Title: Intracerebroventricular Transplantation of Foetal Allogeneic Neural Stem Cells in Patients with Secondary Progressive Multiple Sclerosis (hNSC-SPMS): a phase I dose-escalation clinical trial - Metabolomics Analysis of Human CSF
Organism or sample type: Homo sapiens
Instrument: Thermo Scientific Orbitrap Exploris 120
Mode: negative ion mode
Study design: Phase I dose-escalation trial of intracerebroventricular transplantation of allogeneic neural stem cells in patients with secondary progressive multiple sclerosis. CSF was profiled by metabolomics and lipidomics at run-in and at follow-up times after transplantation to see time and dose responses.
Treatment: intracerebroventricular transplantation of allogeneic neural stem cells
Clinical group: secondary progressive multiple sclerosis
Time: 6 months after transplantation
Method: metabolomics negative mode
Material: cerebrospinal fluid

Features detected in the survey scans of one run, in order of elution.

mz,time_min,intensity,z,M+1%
241.2173,3.18,7.9e4,-,-
179.0350,3.18,7.8e4,-,-
595.1561,3.18,1.4e6,1,44
445.0848,3.18,1.2e6,1,27
365.2185,3.18,5.8e5,-,-
598.1309,3.18,4.6e5,1,38
305.1974,3.18,4.4e5,-,-
575.1052,3.18,3.8e5,1,32
581.1404,3.18,2.8e5,1,33
337.3113,3.18,1.0e5,-,-
121.9441,3.18,7.2e4,-,-
153.8686,3.18,7.1e4,-,-
818.1583,3.18,7.1e4,1,65
339.3267,3.18,6.7e4,-,-
611.3834,3.18,1.0e5,-,-
521.3337,3.18,1.0e5,-,-
875.1433,3.18,8.6e4,-,-
146.9660,3.18,8.5e4,-,-
817.1580,3.18,8.1e4,-,-
537.3834,3.18,7.0e4,-,-
517.1522,3.18,6.8e4,-,-
611.5441,3.19,6.0e5,1,45
745.1183,3.19,3.2e5,1,70
595.1018,3.19,2.7e5,-,-
339.2071,3.19,1.2e5,-,-
755.6410,3.19,1.1e5,-,-
756.6439,3.19,8.6e4,-,-
377.2365,3.19,3.1e5,1,17
363.2518,3.19,3.1e5,1,19
781.0946,3.19,2.5e5,1,73
93.0206,3.19,1.3e5,-,-
808.1142,3.19,1.1e5,-,-
655.0684,3.19,1.1e5,1,63
421.1665,3.20,6.7e4,-,-
581.0494,3.20,1.0e5,-,-
393.2961,3.20,9.3e4,-,-
285.0832,3.20,7.3e4,-,-
631.0784,3.21,6.6e5,1,45
655.1228,3.21,5.4e5,1,40
126.9050,3.21,5.0e5,-,-
375.0422,3.21,1.4e5,-,-
686.1159,3.21,1.3e5,-,-
884.1118,3.21,9.3e4,-,-
658.0980,3.21,9.1e4,-,-
535.4131,3.21,7.9e4,-,-
269.2487,3.21,7.1e4,-,-
377.2903,3.21,7.0e4,-,-
171.8318,3.21,6.6e4,-,-
857.0929,3.21,4.3e5,1,80
821.1167,3.21,2.1e5,-,-
885.1129,3.21,9.6e4,1,77
222.1248,3.21,9.2e4,-,-
824.1140,3.21,7.1e4,-,-
240.0810,3.22,7.8e4,-,-
685.1157,3.22,3.1e5,-,-
687.1127,3.22,1.5e5,1,47
669.2985,3.22,9.0e4,-,-
163.0398,3.22,7.0e4,-,-
136.8917,3.23,5.5e5,-,-
533.3519,3.23,2.0e5,-,-
132.9002,3.23,1.1e5,-,-
655.4568,3.23,7.6e4,-,-
137.8919,3.23,6.8e4,-,-
121.0156,3.23,7.4e4,-,-
400.3070,3.23,6.8e5,1,25
80.9169,3.23,6.0e5,-,-
639.5572,3.23,2.6e5,1,58
172.9579,3.23,7.1e4,-,-
429.2135,3.23,6.6e4,-,-
457.2263,3.24,7.9e5,1,29
729.0690,3.24,7.5e5,1,50
377.0038,3.24,7.2e5,1,23
78.9189,3.24,5.4e5,-,-
587.3394,3.24,5.4e5,1,47
613.5412,3.24,4.1e5,1,30
677.5497,3.24,4.0e5,1,46
657.1386,3.24,3.2e5,1,53
443.2421,3.24,2.3e5,-,-
441.2630,3.24,1.7e5,-,-
617.4822,3.24,1.4e5,1,48
614.3583,3.24,1.3e5,-,-
746.1375,3.24,1.3e5,-,-
569.3286,3.24,1.1e5,-,-
304.9644,3.24,1.1e5,-,-
641.5730,3.24,1.1e5,-,-
534.3544,3.24,9.5e4,-,-
158.9119,3.24,9.2e4,-,-
701.1643,3.24,8.7e4,-,-
445.2393,3.24,8.6e4,-,-
241.0728,3.24,7.8e4,-,-
731.0667,3.24,9.8e5,1,66
509.0644,3.24,3.1e5,1,54
567.0883,3.24,1.6e5,-,-
540.0938,3.24,1.0e5,-,-
198.9317,3.24,7.1e4,-,-
731.1208,3.25,3.6e5,-,-
539.0934,3.25,1.7e5,-,-
653.4592,3.25,1.6e5,1,36
717.1055,3.25,1.5e5,-,-
733.1178,3.25,1.3e5,-,-
725.1254,3.25,1.3e5,-,-
739.0928,3.25,1.0e5,-,-
437.0247,3.25,9.3e4,-,-
705.0967,3.25,7.8e4,-,-
789.0354,3.25,4.7e5,1,58
174.8872,3.25,2.4e5,-,-
718.1060,3.25,1.4e5,-,-
599.0601,3.25,1.1e5,-,-
680.5491,3.26,9.3e4,-,-
176.8842,3.26,8.6e4,-,-
256.8463,3.26,1.8e5,-,-
217.8539,3.26,1.3e5,-,-
261.9846,3.26,1.1e5,-,-
255.0879,3.26,7.4e4,-,-
305.1975,3.27,2.8e5,-,-
640.1286,3.27,1.4e5,-,-
368.2653,3.27,1.2e5,-,-
744.1944,3.27,8.1e4,-,-
366.2686,3.27,2.9e5,-,-
201.9061,3.27,1.7e5,-,-
523.1340,3.27,1.1e5,-,-
160.9374,3.27,1.1e5,-,-
343.1709,3.27,8.5e4,-,-
147.0187,3.27,6.6e4,-,-
309.1742,3.27,7.4e4,-,-
857.0930,3.28,6.5e5,1,69
136.8632,3.28,4.2e5,-,-
641.1258,3.28,1.2e5,-,-
884.1127,3.28,1.1e5,-,-
92.0214,3.28,5.0e5,-,-
639.1279,3.28,3.6e5,-,-
92.0251,3.28,3.6e5,-,-
801.1081,3.28,3.5e5,1,78
823.1155,3.28,1.5e5,-,-
803.1063,3.29,9.4e5,1,70
74.9907,3.29,8.4e5,-,-
93.0188,3.29,8.3e5,-,-
957.1521,3.29,6.3e5,1,68
956.1513,3.29,5.8e5,-,-
167.0446,3.29,2.8e5,-,-
519.3907,3.29,2.0e5,-,-
585.5281,3.29,1.7e5,-,-
169.8338,3.29,1.5e5,-,-
597.0821,3.29,1.2e5,-,-
765.1757,3.29,1.2e5,-,-
277.1843,3.29,1.1e5,-,-
126.9647,3.30,7.3e5,-,-
593.3733,3.30,2.9e5,-,-
419.1514,3.30,2.6e5,-,-
735.1444,3.30,2.1e5,-,-
365.1642,3.30,1.8e5,-,-
337.2360,3.30,1.5e5,-,-
146.9660,3.30,1.4e5,-,-
275.0544,3.30,1.2e6,-,-
299.0987,3.30,5.0e5,-,-
93.0014,3.30,4.4e5,-,-
94.9250,3.30,2.5e5,-,-
822.1658,3.30,2.2e5,1,54
173.0251,3.30,2.0e5,-,-
321.0626,3.30,1.9e5,-,-
160.9375,3.30,1.3e5,-,-
655.1235,3.31,1.5e6,1,49
141.0169,3.31,1.5e6,-,-
225.0619,3.31,1.4e6,-,-
74.9908,3.31,1.4e6,-,-
669.1206,3.31,8.9e5,1,65
795.1472,3.31,8.7e5,1,64
150.0092,3.31,6.2e5,-,-
159.9393,3.31,5.3e5,-,-
299.0264,3.31,5.1e5,-,-
579.0701,3.31,4.9e5,1,36
92.9280,3.31,4.7e5,-,-
119.9470,3.31,4.5e5,-,-
467.2866,3.31,2.5e5,-,-
143.9914,3.31,2.4e5,-,-
641.1071,3.31,2.2e5,-,-
158.8710,3.31,1.9e5,-,-
448.0644,3.31,1.7e5,-,-
301.0412,3.31,1.6e5,-,-
536.3809,3.31,1.5e5,-,-
226.0248,3.31,1.5e5,-,-
66.0098,3.31,1.4e5,-,-
118.9269,3.31,1.3e6,-,-
633.0750,3.31,9.7e5,1,45
387.0972,3.31,7.3e5,1,32
669.1749,3.31,5.5e5,1,63
277.0514,3.31,5.1e5,-,-
316.0572,3.31,3.1e5,-,-
652.1593,3.31,2.7e5,-,-
599.5440,3.31,2.2e5,-,-
701.5943,3.31,2.1e5,-,-
114.9493,3.31,1.5e5,-,-
465.3072,3.31,1.4e5,-,-
136.8631,3.32,3.5e5,-,-
721.0924,3.32,3.4e5,-,-
723.0899,3.32,2.8e5,-,-
351.2516,3.32,2.5e5,-,-
241.0390,3.32,1.7e5,-,-
667.1417,3.32,1.2e5,-,-
158.9118,3.32,9.6e4,-,-
